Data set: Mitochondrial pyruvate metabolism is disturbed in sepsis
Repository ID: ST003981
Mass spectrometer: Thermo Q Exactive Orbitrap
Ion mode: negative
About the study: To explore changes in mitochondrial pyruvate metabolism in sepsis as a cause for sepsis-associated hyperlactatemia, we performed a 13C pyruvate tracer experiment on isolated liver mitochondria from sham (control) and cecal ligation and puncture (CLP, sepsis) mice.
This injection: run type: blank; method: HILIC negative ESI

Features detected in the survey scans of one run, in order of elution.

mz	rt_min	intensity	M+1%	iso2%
315.264	28.08	4.3e5	-	-
367.295	28.08	3.9e5	-	-
407.254	28.08	3.4e5	-	-
384.257	28.09	3.6e5	-	-
320.221	28.10	1.7e6	-	-
309.206	28.10	1.6e6	-	-
469.364	28.10	3.2e5	-	-
281.222	28.11	8.7e6	-	-
341.243	28.11	7.1e6	20	-
325.212	28.11	1.3e6	-	-
317.199	28.11	1.1e6	-	-
246.113	28.11	8.1e5	-	-
480.316	28.11	3.4e5	-	-
249.149	28.12	2.1e6	18	-
340.303	28.12	7.1e5	-	-
368.290	28.12	3.3e5	-	-
319.195	28.12	3.2e5	-	-
414.369	28.13	7.0e5	-	-
385.233	28.14	4.7e5	-	-
391.259	28.14	3.5e5	-	-
323.269	28.14	3.1e5	-	-
300.236	28.15	8.4e5	-	-
381.238	28.15	3.2e5	-	-
248.165	28.16	1.1e7	16	-
328.248	28.16	2.3e6	-	-
328.211	28.16	2.1e6	18	-
284.214	28.16	6.2e5	-	-
318.182	28.17	3.3e6	-	-
299.233	28.18	4.6e6	-	-
139.076	28.18	3.0e6	-	-
262.180	28.18	1.2e6	-	-
384.237	28.18	8.7e5	-	-
335.209	28.18	5.7e5	-	-
456.307	28.18	5.5e5	-	-
398.254	28.18	5.4e5	-	-
412.317	28.18	5.3e5	-	-
268.227	28.19	7.1e5	-	-
329.251	28.19	5.1e5	-	-
339.263	28.19	3.1e5	-	-
283.210	28.20	8.1e6	-	-
319.186	28.20	5.8e5	-	-
282.199	28.20	4.3e5	-	-
344.233	28.20	4.3e5	-	-
260.165	28.20	3.5e5	-	-
223.145	28.20	3.1e5	-	-
126.092	28.21	6.6e5	-	-
316.211	28.21	4.7e5	-	-
330.227	28.22	3.5e6	-	-
282.214	28.22	3.1e5	-	-
409.306	28.23	8.1e6	26	-
322.195	28.23	1.4e6	-	-
386.253	28.23	6.3e5	-	-
396.293	28.23	5.0e5	-	-
405.259	28.23	4.1e5	-	-
510.464	28.23	3.3e5	-	-
141.092	28.24	1.2e7	-	-
427.280	28.24	2.2e6	24	-
368.243	28.24	1.7e6	26	-
400.269	28.24	4.9e5	-	-
437.338	28.24	3.7e5	-	-
372.274	28.24	3.5e5	-	-
310.237	28.25	2.1e6	-	-
509.360	28.25	8.9e5	35	-
331.230	28.25	5.9e5	-	-
403.236	28.25	4.4e5	-	-
315.227	28.25	4.0e5	-	-
328.222	28.26	4.4e5	-	-
253.092	28.26	3.3e5	-	-
252.160	28.27	2.4e6	-	-
320.180	28.27	1.0e6	-	-
277.143	28.27	3.2e5	-	-
320.198	28.28	4.8e6	16	-
511.375	28.28	9.3e5	29	-
422.301	28.28	5.7e5	-	-
370.222	28.28	5.2e5	-	-
433.270	28.28	3.5e5	-	-
133.924	28.28	3.2e5	-	-
323.196	28.29	4.9e5	-	-
169.051	28.29	3.8e5	-	-
279.207	28.30	2.2e6	18	-
72.993	28.30	4.8e5	-	-
311.241	28.31	4.0e5	-	-
364.247	28.31	3.2e5	-	-
465.297	28.32	4.5e5	-	-
469.328	28.33	9.0e5	26	-
296.222	28.33	8.3e5	-	-
359.082	28.33	6.5e5	-	-
318.206	28.33	3.6e5	-	-
313.077	28.33	2.1e6	-	-
287.233	28.33	3.9e5	-	-
253.163	28.33	3.3e5	-	-
235.082	28.33	3.3e5	-	-
264.196	28.34	2.4e6	20	-
183.139	28.34	1.1e6	-	-
315.074	28.34	3.1e5	-	-
263.164	28.34	3.1e5	-	-
361.269	28.35	6.5e5	-	-
257.211	28.35	5.6e5	-	-
371.253	28.37	3.3e6	-	-
463.317	28.37	1.5e6	28	-
